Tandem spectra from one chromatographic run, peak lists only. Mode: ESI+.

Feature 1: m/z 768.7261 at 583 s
293.9311 | 0.324
331.9464 | 0.238
385.0579 | 0.218
472.9357 | 0.352
529.8929 | 0.637
566.0312 | 0.220
599.0844 | 0.195
610.3308 | 0.170
681.3969 | 0.172
705.5348 | 0.194
706.2414 | 0.245
708.4141 | 0.291
722.1316 | 0.227
732.2723 | 0.274
732.5021 | 0.163
749.4077 | 0.807
750.0855 | 0.397
750.3050 | 1.000
750.4822 | 0.397
751.2974 | 0.484
751.5236 | 0.164
752.4033 | 0.498

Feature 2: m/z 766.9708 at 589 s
747.3979 | 0.043
748.3929 | 1.000
749.3889 | 0.558
750.3981 | 0.279

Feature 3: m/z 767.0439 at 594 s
291.0491 | 0.078
292.1489 | 0.057
298.9674 | 0.069
330.7905 | 0.051
335.0960 | 0.061
388.9199 | 0.052
466.0318 | 0.076
487.0168 | 0.046
514.2791 | 0.051
573.9906 | 0.049
597.3658 | 0.047
616.4907 | 0.059
618.3467 | 0.050
627.2059 | 0.049
649.3868 | 0.050
705.3628 | 0.071
730.2743 | 0.066
747.3189 | 0.108
748.4231 | 0.618
749.3904 | 1.000
750.3951 | 0.694
751.4638 | 0.280

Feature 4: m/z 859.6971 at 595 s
469.0734 | 0.114
507.0666 | 0.123
523.1010 | 0.125
550.1517 | 0.114
551.2119 | 0.123
567.2295 | 0.118
595.1918 | 0.386
596.1970 | 0.105
611.1810 | 0.206
612.1213 | 0.143
645.3353 | 0.111
725.1156 | 0.106
733.3103 | 0.226
773.3301 | 1.000
774.3474 | 0.393
775.4297 | 0.162
824.5327 | 0.188
840.3084 | 0.175
840.4882 | 0.146
841.5542 | 0.097
842.3060 | 0.276
843.4894 | 0.212

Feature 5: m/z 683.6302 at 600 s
257.0802 | 0.061
270.9930 | 0.054
287.0187 | 0.070
302.9525 | 0.073
315.0543 | 0.061
330.9773 | 0.148
375.0166 | 0.079
390.9658 | 0.071
418.9532 | 0.229
434.8055 | 0.118
434.9688 | 0.051
463.0229 | 0.143
557.1130 | 0.257
597.1696 | 1.000
598.1843 | 0.238
599.1187 | 0.079
604.1157 | 0.055
622.8354 | 0.058
664.2085 | 0.123
665.2798 | 0.132
666.5868 | 0.207
667.5453 | 0.054

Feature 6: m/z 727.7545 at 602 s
256.9456 | 0.158
295.1471 | 0.160
374.7982 | 0.241
375.0157 | 0.234
390.9153 | 0.259
430.0428 | 0.166
435.0211 | 0.167
462.9861 | 0.193
464.1781 | 0.184
601.0797 | 0.275
601.3071 | 0.155
641.2405 | 1.000
642.1881 | 0.480
667.2631 | 0.234
668.2091 | 0.208
669.2700 | 0.186
674.1335 | 0.186
708.1428 | 0.419
708.3864 | 0.286
709.2048 | 0.403
710.2579 | 0.629
711.3103 | 0.292

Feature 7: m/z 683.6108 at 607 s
264.2094 | 0.256
291.0150 | 0.155
375.1088 | 0.165
399.2718 | 0.200
418.8976 | 0.413
436.0457 | 0.226
463.0314 | 0.280
506.2091 | 0.188
519.0220 | 0.153
557.1403 | 0.518
597.1429 | 0.593
598.1716 | 0.217
617.3969 | 0.187
639.1227 | 0.178
640.1155 | 0.161
644.1902 | 0.175
645.9792 | 0.276
649.2721 | 0.174
664.2986 | 0.728
665.2488 | 0.445
666.5281 | 1.000
667.5626 | 0.604

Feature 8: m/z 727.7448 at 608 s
306.9250 | 0.240
307.8987 | 0.288
407.7719 | 0.271
472.1478 | 0.315
478.0938 | 0.357
554.0900 | 0.191
600.3317 | 0.822
601.3662 | 0.203
627.0569 | 0.230
641.2757 | 0.582
643.2759 | 0.247
649.4042 | 0.249
669.3567 | 0.208
670.3249 | 0.515
683.2637 | 0.395
691.3561 | 0.268
708.2371 | 1.000
708.5682 | 0.503
709.3217 | 0.579
710.3102 | 0.568
711.0909 | 0.258
711.3589 | 0.602

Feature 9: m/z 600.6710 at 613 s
415.0264 | 0.036
519.2173 | 0.035
546.3940 | 1.000
547.3951 | 0.457
548.4480 | 0.081
564.3647 | 0.796
565.4443 | 0.331
566.4284 | 0.075
581.3016 | 0.036
582.3902 | 0.701
583.3588 | 0.191

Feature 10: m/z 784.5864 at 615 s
428.0884 | 0.099
464.1259 | 0.070
478.0432 | 0.094
479.0389 | 0.082
481.9288 | 0.072
482.9609 | 0.076
529.1733 | 0.071
530.0010 | 0.118
531.1217 | 0.065
685.2312 | 0.105
708.2158 | 0.059
721.4919 | 0.055
739.6506 | 0.057
740.7393 | 0.085
748.3076 | 0.088
749.2792 | 0.089
750.4436 | 0.081
765.3514 | 0.247
766.3318 | 1.000
767.4114 | 0.569
768.2784 | 0.562
782.5136 | 0.390

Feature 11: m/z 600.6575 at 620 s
180.8969 | 0.070
300.7417 | 0.056
416.0569 | 0.047
536.3562 | 0.039
540.8663 | 0.044
546.3066 | 0.874
546.5520 | 0.326
547.3553 | 0.425
548.2665 | 0.096
563.3893 | 0.044
564.3915 | 0.971
565.3734 | 0.317
566.4028 | 0.092
581.3672 | 0.110
582.3702 | 1.000
582.8699 | 0.053
583.3929 | 0.269
584.2664 | 0.035

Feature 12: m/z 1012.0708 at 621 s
386.1882 | 0.163
387.1494 | 0.041
404.1444 | 0.125
454.2228 | 0.196
455.2447 | 0.055
472.2289 | 0.711
473.2259 | 0.240
512.1356 | 0.130
513.1111 | 0.041
623.3259 | 0.039
663.4000 | 0.083
664.3228 | 0.041
691.3917 | 1.000
692.3775 | 0.388
693.2958 | 0.067
762.4169 | 0.070
763.4701 | 0.039
943.5154 | 0.115
944.5392 | 0.033
993.5635 | 0.038

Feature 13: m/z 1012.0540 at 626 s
386.1500 | 0.096
402.1472 | 0.332
403.0888 | 0.098
404.1675 | 0.160
454.2094 | 0.085
470.2009 | 1.000
471.2096 | 0.537
472.1578 | 0.380
472.3130 | 0.057
473.2317 | 0.101
512.0908 | 0.059
663.4240 | 0.081
689.2798 | 0.345
690.1958 | 0.231
691.3455 | 0.583
691.9527 | 0.061
692.4020 | 0.206
943.4763 | 0.089
944.4977 | 0.105
992.4910 | 0.068
993.6011 | 0.057
994.5121 | 0.058

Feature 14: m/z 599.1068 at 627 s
518.3167 | 0.033
534.4093 | 0.098
535.3721 | 0.045
536.3661 | 0.040
546.4117 | 1.000
562.3874 | 0.433
563.3911 | 0.172
564.3793 | 0.871
580.4175 | 0.466
581.4510 | 0.150
582.3755 | 0.675
582.9683 | 0.061

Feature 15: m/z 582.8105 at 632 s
546.3680 | 1.000
547.3624 | 0.513
548.3289 | 0.077
563.3866 | 0.041
564.3742 | 0.468
564.9914 | 0.030
565.3774 | 0.157

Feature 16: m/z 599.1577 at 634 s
268.0341 | 0.045
337.0539 | 0.090
381.9593 | 0.057
534.3706 | 0.200
535.2610 | 0.074
535.4568 | 0.067
536.1177 | 0.040
536.3776 | 0.034
546.3685 | 0.938
551.3364 | 0.071
552.4508 | 0.039
554.3342 | 0.055
561.4631 | 0.045
562.3469 | 0.743
563.4056 | 0.445
564.3746 | 0.854
579.2188 | 0.107
580.3298 | 1.000
581.3429 | 0.608
582.3912 | 0.944
583.1050 | 0.150
583.4318 | 0.066

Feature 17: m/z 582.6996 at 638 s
501.0843 | 0.049
535.4199 | 0.108
546.3489 | 0.297
547.3406 | 0.148
548.4360 | 0.031
553.4389 | 0.037
563.3615 | 1.000
564.3511 | 0.321
564.8004 | 0.033
565.4441 | 0.042

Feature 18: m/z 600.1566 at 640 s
534.3868 | 0.150
535.3311 | 0.041
536.5116 | 0.033
546.3613 | 0.074
552.3818 | 0.035
553.4146 | 0.033
562.3375 | 0.577
563.3832 | 0.294
564.3646 | 0.130
565.3473 | 0.051
580.3782 | 1.000
581.4139 | 0.413
582.3600 | 0.157
583.4500 | 0.098

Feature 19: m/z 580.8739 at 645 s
534.3470 | 0.109
535.3506 | 0.056
546.3494 | 0.052
552.3896 | 0.058
562.3901 | 1.000
563.3809 | 0.363
564.3374 | 0.082

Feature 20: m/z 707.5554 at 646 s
203.0220 | 0.068
314.9280 | 0.068
374.9494 | 0.069
416.7408 | 0.088
433.0219 | 0.109
446.0956 | 0.081
507.0276 | 0.072
525.1108 | 1.000
525.9647 | 0.119
526.2495 | 0.148
527.2354 | 0.089
534.1469 | 0.067
564.2097 | 0.065
583.3353 | 0.065
588.3387 | 0.076
620.4218 | 0.092
625.0919 | 0.108
625.2344 | 0.079
672.2443 | 0.139
688.5990 | 0.300
690.3791 | 0.245
691.4516 | 0.107

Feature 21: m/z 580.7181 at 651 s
279.9593 | 0.046
280.1512 | 0.031
502.3607 | 0.055
503.2567 | 0.036
504.1718 | 0.037
520.3434 | 0.174
520.5359 | 0.045
521.3081 | 0.034
533.0244 | 0.032
534.2457 | 0.044
535.2997 | 0.095
544.2899 | 0.055
546.3951 | 0.146
551.4182 | 0.068
552.3862 | 0.037
562.3747 | 1.000
563.3901 | 0.443
564.3403 | 0.169
565.4687 | 0.031

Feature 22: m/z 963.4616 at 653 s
451.9702 | 0.066
532.1564 | 0.040
534.1923 | 0.120
548.2069 | 0.036
549.1334 | 0.048
550.1381 | 0.079
552.2042 | 0.097
575.0745 | 0.081
615.1277 | 0.085
616.2115 | 0.037
641.1656 | 0.056
643.1841 | 1.000
644.1523 | 0.401
714.2233 | 0.308
715.2852 | 0.114
827.2506 | 0.041
828.2507 | 0.071
895.3201 | 0.699
896.2483 | 0.296
943.4701 | 0.080
945.6474 | 0.075
946.5341 | 0.049

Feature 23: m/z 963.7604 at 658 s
532.1589 | 0.709
533.1525 | 0.224
534.2432 | 0.505
550.1794 | 1.000
551.1079 | 0.302
552.2079 | 0.948
630.1028 | 0.135
642.5334 | 0.132
643.1730 | 0.798
644.1216 | 0.329
666.2191 | 0.273
684.2751 | 0.247
714.2227 | 0.290
715.2326 | 0.120
880.1976 | 0.131
895.2455 | 0.755
896.2573 | 0.231
928.4955 | 0.183
944.5977 | 0.486
945.1189 | 0.243
945.4964 | 0.181
946.5126 | 0.344

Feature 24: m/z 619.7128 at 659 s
228.9829 | 0.302
245.2092 | 0.316
319.9594 | 0.266
340.9281 | 0.489
349.0396 | 0.317
354.9903 | 0.276
436.9505 | 0.280
471.0542 | 0.885
487.1780 | 0.258
489.0874 | 0.499
512.1476 | 0.276
526.2098 | 0.261
538.8342 | 0.256
557.0540 | 0.279
559.1780 | 0.270
588.3622 | 0.530
589.2717 | 0.328
600.1843 | 0.689
601.2725 | 0.453
602.1565 | 1.000
602.5304 | 0.328
603.3584 | 0.466

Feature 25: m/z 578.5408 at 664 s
197.0217 | 0.275
221.0220 | 0.105
373.9906 | 0.157
467.2408 | 0.158
498.2094 | 0.128
502.1191 | 0.380
502.4691 | 0.149
518.2689 | 0.261
518.4940 | 0.197
532.2953 | 0.252
544.1345 | 0.154
550.1841 | 0.141
551.3541 | 0.209
552.3030 | 0.124
559.0999 | 0.107
559.2909 | 0.146
560.1407 | 0.802
560.3823 | 0.345
561.1262 | 0.261
562.2466 | 1.000
562.5033 | 0.135
576.2096 | 0.148

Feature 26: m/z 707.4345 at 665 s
209.1073 | 0.295
290.1473 | 0.253
327.9291 | 0.505
375.0530 | 0.255
408.8656 | 0.268
543.3030 | 0.372
624.0653 | 0.264
624.9601 | 0.351
646.1349 | 0.295
647.2808 | 0.279
661.2717 | 0.274
663.0930 | 0.278
663.3330 | 0.309
670.4313 | 0.307
671.4321 | 0.573
672.3586 | 0.253
687.9616 | 0.276
688.3054 | 1.000
688.5377 | 0.274
689.2043 | 0.596
689.5299 | 0.434
690.4890 | 0.349

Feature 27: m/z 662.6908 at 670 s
217.9739 | 0.213
224.2099 | 0.041
335.9999 | 0.844
336.9461 | 0.143
338.0482 | 0.065
353.9687 | 0.057
354.9555 | 0.040
427.0973 | 0.109
449.0016 | 0.439
450.0421 | 0.070
467.0096 | 0.042
549.1789 | 1.000
550.1761 | 0.256
551.1276 | 0.098

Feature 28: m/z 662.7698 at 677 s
334.9991 | 0.034
335.9516 | 0.144
495.0399 | 0.037
499.1275 | 0.060
543.2402 | 1.000
544.1718 | 0.204
544.2851 | 0.043
545.1129 | 0.033
549.1195 | 0.078
583.3279 | 0.053
644.2616 | 0.067
646.2160 | 0.039

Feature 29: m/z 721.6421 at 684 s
356.0437 | 0.090
378.7733 | 0.075
417.0936 | 0.100
423.9282 | 0.083
481.0132 | 0.091
483.1605 | 0.117
502.1724 | 0.072
525.1013 | 0.422
526.1354 | 0.152
605.2093 | 0.074
625.2278 | 0.092
626.4595 | 0.083
639.4309 | 0.079
640.3071 | 1.000
641.3108 | 0.691
675.2637 | 0.081
676.1274 | 0.119
685.1996 | 0.072
702.4751 | 0.236
703.2586 | 0.107
703.5810 | 0.085
704.4332 | 0.115

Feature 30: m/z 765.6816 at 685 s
417.1107 | 0.307
483.0182 | 0.347
508.0511 | 0.587
509.1780 | 0.382
560.3472 | 0.369
631.3560 | 0.528
679.1476 | 0.391
682.1714 | 0.313
684.1414 | 0.818
704.3419 | 0.417
706.4572 | 0.362
718.2595 | 1.000
720.2012 | 0.708
721.1163 | 0.806
723.2715 | 0.349
728.3901 | 0.512
736.3043 | 0.401
746.0538 | 0.341
746.3079 | 0.640
746.8083 | 0.315
747.4089 | 0.778
748.4177 | 0.977

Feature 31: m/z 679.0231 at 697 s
336.0085 | 0.095
336.9857 | 0.060
350.0559 | 0.062
351.0009 | 0.036
461.0250 | 0.098
462.0348 | 0.052
463.0236 | 0.104
549.1140 | 0.090
550.1300 | 0.061
563.1771 | 0.217
564.1478 | 0.108
565.1787 | 0.051
597.1475 | 0.416
598.1774 | 0.254
599.1210 | 0.068
659.4116 | 0.036
676.2994 | 0.789
677.3567 | 1.000

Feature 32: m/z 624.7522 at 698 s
546.3824 | 1.000
547.4090 | 0.429
548.3263 | 0.091
563.4083 | 0.052
564.3961 | 0.164
565.4078 | 0.066
596.4121 | 0.031
597.4230 | 0.032
606.3550 | 0.251
607.4243 | 0.061

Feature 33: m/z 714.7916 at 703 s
640.3596 | 0.379
641.3106 | 0.215
696.3525 | 1.000
696.8541 | 0.062
697.3285 | 0.414

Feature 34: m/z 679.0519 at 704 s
311.1060 | 0.129
336.0438 | 0.136
336.9970 | 0.280
346.7949 | 0.119
350.0195 | 0.183
397.0862 | 0.103
421.1169 | 0.159
464.1776 | 0.144
550.1543 | 0.175
551.2156 | 0.104
563.1950 | 0.153
564.2446 | 0.300
585.3264 | 0.107
598.2203 | 0.243
620.0888 | 0.099
620.4025 | 0.102
633.1754 | 0.210
659.2980 | 0.294
660.3059 | 0.324
661.3729 | 0.382
662.3943 | 0.156
677.3734 | 1.000

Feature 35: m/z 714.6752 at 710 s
303.9193 | 0.078
365.9393 | 0.073
434.9796 | 0.074
472.0804 | 0.055
624.4058 | 0.066
627.2637 | 0.050
639.1255 | 0.063
640.3063 | 0.367
641.4350 | 0.195
642.0541 | 0.057
642.3327 | 0.065
657.3279 | 0.053
670.3137 | 0.077
685.2130 | 0.048
695.3516 | 0.161
695.8086 | 0.058
696.3817 | 1.000
696.9931 | 0.057
697.2539 | 0.229
697.4169 | 0.140
698.4398 | 0.174
698.8289 | 0.048

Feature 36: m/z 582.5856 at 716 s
227.8486 | 0.157
337.0220 | 0.151
366.0527 | 0.062
392.9596 | 0.123
418.9572 | 0.150
434.8955 | 0.197
456.0220 | 0.109
480.8651 | 0.076
485.1781 | 0.157
487.0842 | 0.060
500.2227 | 0.186
501.1082 | 1.000
521.2065 | 0.349
522.0844 | 0.084
523.1155 | 0.208
535.0116 | 0.140
547.4958 | 0.151
549.3557 | 0.072
564.2178 | 0.260
564.4611 | 0.137
566.0929 | 0.172
581.0844 | 0.087

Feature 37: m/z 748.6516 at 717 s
383.8972 | 0.276
462.0355 | 0.397
468.9610 | 0.729
510.0488 | 0.958
511.0380 | 0.509
517.1931 | 0.363
606.4285 | 0.278
619.3508 | 0.276
631.2636 | 0.325
647.9282 | 0.406
665.1102 | 0.545
666.1362 | 0.419
668.1774 | 1.000
689.0402 | 0.330
689.4435 | 0.512
709.3398 | 0.530
713.3277 | 0.538
729.2668 | 0.352
730.4361 | 0.583
731.3992 | 0.892
731.5416 | 0.293
732.4054 | 0.484

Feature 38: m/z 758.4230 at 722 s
302.0532 | 0.577
347.0226 | 0.550
418.0850 | 0.465
477.0312 | 0.587
488.1155 | 0.646
502.1417 | 0.476
545.3483 | 0.482
563.1163 | 0.726
618.4026 | 0.450
655.3831 | 0.667
675.0436 | 0.519
675.5559 | 0.510
676.3433 | 0.779
685.2835 | 0.593
686.2101 | 1.000
699.4816 | 0.715
711.2681 | 0.595
722.3676 | 0.624
726.2630 | 0.680
738.3090 | 0.959
738.4913 | 0.896
740.4329 | 0.903

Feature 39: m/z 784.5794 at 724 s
436.0220 | 0.228
467.1735 | 0.170
487.8035 | 0.175
501.1770 | 0.227
519.7722 | 0.170
611.3384 | 0.189
618.9141 | 0.169
621.6829 | 0.268
625.4621 | 0.198
692.2407 | 0.415
701.1064 | 0.243
703.4595 | 0.204
723.1626 | 0.328
724.4130 | 0.435
747.4323 | 0.426
749.3972 | 0.180
765.3507 | 0.397
766.0219 | 0.196
766.3623 | 0.508
767.3638 | 1.000
768.3528 | 0.180
782.5146 | 0.176

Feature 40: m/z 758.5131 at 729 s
329.8656 | 0.329
345.9666 | 0.390
394.0130 | 0.320
478.0974 | 0.507
499.3342 | 0.320
502.1254 | 0.438
505.0696 | 0.621
539.1479 | 0.593
540.2433 | 0.332
593.0936 | 0.353
617.3385 | 0.598
657.3325 | 0.349
672.0226 | 0.354
676.2246 | 0.507
682.2592 | 0.401
696.5472 | 0.331
722.1796 | 0.361
738.5322 | 0.401
739.5486 | 0.639
740.3241 | 1.000
741.5554 | 0.691
742.4910 | 0.391

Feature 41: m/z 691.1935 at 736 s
231.9497 | 0.248
250.1136 | 0.069
316.1163 | 0.073
336.0366 | 0.435
349.9599 | 0.618
350.9907 | 0.252
367.9189 | 0.068
463.1165 | 0.209
464.0277 | 0.083
477.1112 | 0.160
549.3300 | 0.105
551.4495 | 0.070
563.1995 | 1.000
564.1231 | 0.299
574.0574 | 0.080
577.1995 | 0.619
578.2096 | 0.070
630.4346 | 0.100
631.3240 | 0.091
647.3103 | 0.074
673.2427 | 0.125
674.2680 | 0.080

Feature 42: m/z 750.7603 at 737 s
450.0230 | 0.034
463.1708 | 0.042
586.9593 | 0.038
667.2176 | 0.060
668.3351 | 1.000
669.3457 | 0.329
670.3036 | 0.133
691.4927 | 0.039
699.9283 | 0.043
705.4386 | 0.031
708.2449 | 0.049
709.2725 | 0.656
710.2806 | 0.201
711.2161 | 0.079
716.3325 | 0.044
719.3345 | 0.038
731.3840 | 0.060
732.4516 | 0.055
734.3481 | 0.037

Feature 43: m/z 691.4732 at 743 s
266.0596 | 0.051
296.0780 | 0.057
315.8656 | 0.047
455.1592 | 0.230
534.2140 | 0.088
549.2712 | 0.100
550.3367 | 0.148
551.3499 | 0.057
552.1991 | 0.072
553.3700 | 0.054
560.1780 | 0.050
564.1345 | 0.044
567.3610 | 0.113
588.3661 | 0.045
631.3681 | 0.077
632.3889 | 0.066
647.1416 | 0.072
648.4907 | 0.048
656.3170 | 0.046
673.4589 | 0.120
674.5029 | 1.000
675.5031 | 0.625

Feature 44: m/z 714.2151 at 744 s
271.0225 | 0.194
434.9403 | 0.506
476.9593 | 0.228
514.1248 | 0.200
527.1473 | 0.198
553.2494 | 0.262
565.2719 | 0.190
570.2776 | 0.184
630.9984 | 0.600
633.0972 | 0.382
667.8809 | 0.262
668.3934 | 0.946
670.4309 | 1.000
671.5821 | 0.451
676.3477 | 0.242
678.2179 | 0.186
694.3398 | 0.409
694.7665 | 0.183
695.4505 | 0.182
696.3420 | 0.372
697.2675 | 0.215
700.3360 | 0.207

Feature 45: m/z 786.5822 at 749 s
501.2943 | 0.050
529.1453 | 0.043
574.3207 | 0.045
596.4507 | 0.111
597.4290 | 0.065
614.4608 | 0.216
615.5251 | 0.085
623.5139 | 0.060
624.3635 | 0.045
658.3982 | 0.064
684.3929 | 0.052
685.4587 | 0.051
692.4839 | 0.292
693.4047 | 0.097
700.3989 | 0.142
710.4385 | 0.677
711.4160 | 0.369
728.3918 | 1.000
729.4123 | 0.405
730.5133 | 0.103
768.4494 | 0.077
769.3872 | 0.054

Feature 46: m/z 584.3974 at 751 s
213.9347 | 0.177
227.9370 | 0.166
245.9235 | 0.098
270.8969 | 0.156
283.9427 | 0.122
301.9357 | 0.634
302.9323 | 0.099
461.0747 | 0.102
463.0448 | 0.179
473.0140 | 0.115
490.1008 | 1.000
491.1087 | 0.238
503.0680 | 0.326
524.1436 | 0.191
525.1152 | 0.097
533.1502 | 0.340
534.1251 | 0.647
535.2276 | 0.234
536.2625 | 0.107
537.1295 | 0.111
564.1735 | 0.848
565.2078 | 0.254

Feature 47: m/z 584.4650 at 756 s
194.9283 | 0.149
213.8926 | 0.234
226.8026 | 0.112
264.1801 | 0.190
300.1634 | 0.331
301.9047 | 0.523
302.8828 | 0.134
318.0843 | 0.230
420.9908 | 0.092
500.9467 | 0.140
501.9907 | 0.104
503.1653 | 1.000
536.0845 | 0.115
546.4536 | 0.097
552.1847 | 0.136
553.2557 | 0.131
564.5424 | 0.560
565.3270 | 0.336
566.3226 | 0.265
566.5109 | 0.150
568.1173 | 0.104
577.9279 | 0.137

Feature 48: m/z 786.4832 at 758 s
503.1722 | 0.034
518.1292 | 0.040
531.2797 | 0.038
572.4281 | 0.034
594.3918 | 0.038
612.3834 | 0.125
613.3250 | 0.039
656.3672 | 0.068
657.3750 | 0.036
682.5801 | 0.032
698.4355 | 0.101
699.3707 | 0.063
700.4880 | 0.031
708.4011 | 0.341
709.4137 | 0.189
710.3959 | 0.083
726.4676 | 1.000
727.4090 | 0.513
728.4128 | 0.151
766.3884 | 0.062
784.4404 | 0.278

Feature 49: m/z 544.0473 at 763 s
160.9730 | 0.489
177.9589 | 0.276
189.0176 | 0.053
202.0842 | 0.426
205.0842 | 0.606
219.9280 | 0.551
226.9582 | 0.137
234.0219 | 0.245
248.0531 | 1.000
263.1758 | 0.915
317.9580 | 0.158
330.8982 | 0.682
402.2404 | 0.394
423.1471 | 0.511
433.3947 | 0.123
437.1416 | 0.061
476.0519 | 0.113
482.1482 | 0.161
498.2390 | 0.145
501.3604 | 0.075
512.0848 | 0.238

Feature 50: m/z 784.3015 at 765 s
501.1925 | 0.512
529.1995 | 1.000
549.2600 | 0.413
612.3789 | 0.520
619.1557 | 0.401
625.3859 | 0.267
639.3690 | 0.342
700.4000 | 0.341
701.3080 | 0.459
702.2162 | 0.420
708.5296 | 0.281
709.3299 | 0.537
710.4766 | 0.369
726.5146 | 0.770
728.4938 | 0.416
738.1760 | 0.444
741.5228 | 0.375
748.2968 | 0.420
753.4019 | 0.782
765.3315 | 0.448
767.4684 | 0.728
782.3468 | 0.323

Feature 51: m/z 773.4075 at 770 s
432.9898 | 0.041
681.3503 | 0.184
682.3754 | 0.037
697.4681 | 0.035
699.4558 | 0.036
753.4476 | 0.176
754.4843 | 1.000
755.4602 | 0.515
756.4882 | 0.161

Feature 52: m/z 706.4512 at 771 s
209.0327 | 0.155
341.0791 | 0.233
351.1029 | 0.139
406.1302 | 0.993
407.1646 | 0.522
407.8401 | 0.121
450.1864 | 0.849
451.0402 | 0.301
485.1152 | 0.157
565.3693 | 0.211
581.3905 | 0.210
599.4906 | 0.142
644.3731 | 0.154
664.3055 | 0.202
686.5193 | 0.273
687.1716 | 0.209
687.4178 | 0.395
688.5216 | 1.000
688.9142 | 0.142
689.3311 | 0.372
689.5474 | 0.139
690.5264 | 0.239

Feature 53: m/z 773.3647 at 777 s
515.2352 | 0.117
599.3436 | 0.052
753.5118 | 0.040
754.4895 | 1.000
755.5339 | 0.590
756.5493 | 0.191

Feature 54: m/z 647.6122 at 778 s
234.9243 | 0.160
290.8550 | 0.101
328.8566 | 0.136
346.8975 | 0.149
385.0500 | 0.363
386.0287 | 0.082
403.0889 | 0.059
434.9705 | 0.052
441.0506 | 1.000
442.0396 | 0.341
478.9988 | 0.063
535.1510 | 0.097
548.0530 | 0.039
564.8118 | 0.040
565.0449 | 0.060
586.3356 | 0.038
591.2697 | 0.498
592.2681 | 0.135
606.0646 | 0.051
613.2609 | 0.214
613.3943 | 0.064
630.1869 | 0.080

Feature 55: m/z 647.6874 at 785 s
189.0095 | 0.032
234.9014 | 0.091
272.9207 | 0.066
290.9485 | 0.036
311.0743 | 0.036
328.9655 | 0.132
329.9551 | 0.052
347.0032 | 0.165
347.9669 | 0.060
384.9883 | 0.401
386.0504 | 0.126
402.8774 | 0.035
422.9650 | 0.041
441.0525 | 1.000
442.0515 | 0.278
478.9638 | 0.032
535.1746 | 0.072
536.1996 | 0.037
591.2781 | 0.452
592.2787 | 0.269
593.2870 | 0.080

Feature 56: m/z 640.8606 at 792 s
248.8346 | 0.049
255.1219 | 0.115
283.1163 | 1.000
284.0794 | 0.156
302.0532 | 0.052
304.9595 | 0.078
354.4106 | 0.071
438.8055 | 0.061
471.2619 | 0.044
482.1805 | 0.054
520.5842 | 0.084
553.3029 | 0.054
557.8988 | 0.052
564.1162 | 0.046
576.4595 | 0.059
600.0217 | 0.044
621.3975 | 0.067
622.0012 | 0.092
622.3798 | 0.046
622.8374 | 0.046
623.0572 | 0.097
623.5186 | 0.064

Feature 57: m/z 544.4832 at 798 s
160.9183 | 0.301
161.0635 | 0.106
161.9579 | 0.043
178.0370 | 0.037
187.8971 | 0.090
208.8954 | 0.043
230.1136 | 0.105
230.9596 | 0.088
247.0218 | 0.184
247.9169 | 1.000
248.9280 | 0.247
249.9889 | 0.041
265.0466 | 0.475
265.2062 | 0.154
265.9909 | 0.160
279.9601 | 0.083
312.2088 | 0.053
498.9159 | 0.099
513.0433 | 0.182
514.3035 | 0.097
526.4912 | 0.063

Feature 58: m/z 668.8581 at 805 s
283.1160 | 0.884
284.1419 | 0.198
311.1149 | 1.000
312.1281 | 0.187
313.2018 | 0.040

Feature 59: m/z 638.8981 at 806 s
283.0961 | 0.845
284.1236 | 0.119
311.1400 | 1.000
312.1797 | 0.189
328.2108 | 0.043
356.1912 | 0.050

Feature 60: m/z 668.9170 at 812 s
283.1563 | 1.000
284.2037 | 0.350
310.9854 | 0.493
335.2092 | 0.329
336.0556 | 0.447
338.8975 | 0.336
375.0844 | 0.466
402.9287 | 0.375
419.0183 | 0.473
425.2404 | 0.541
458.1780 | 0.701
478.0226 | 0.696
478.3138 | 0.347
498.3033 | 0.322
512.1786 | 0.438
569.2403 | 0.417
593.2100 | 0.403
602.1470 | 0.801
625.2672 | 0.576
627.2718 | 0.342
640.2404 | 0.355
650.5237 | 0.479

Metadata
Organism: Fungi
Acquired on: amaZon X
Preparation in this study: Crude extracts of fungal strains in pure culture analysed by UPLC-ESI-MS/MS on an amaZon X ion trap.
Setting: root endosphere isolate
Material: crude extract of pure fungal culture
Method: UPLC-ESI-MS/MS, amaZon X
Title: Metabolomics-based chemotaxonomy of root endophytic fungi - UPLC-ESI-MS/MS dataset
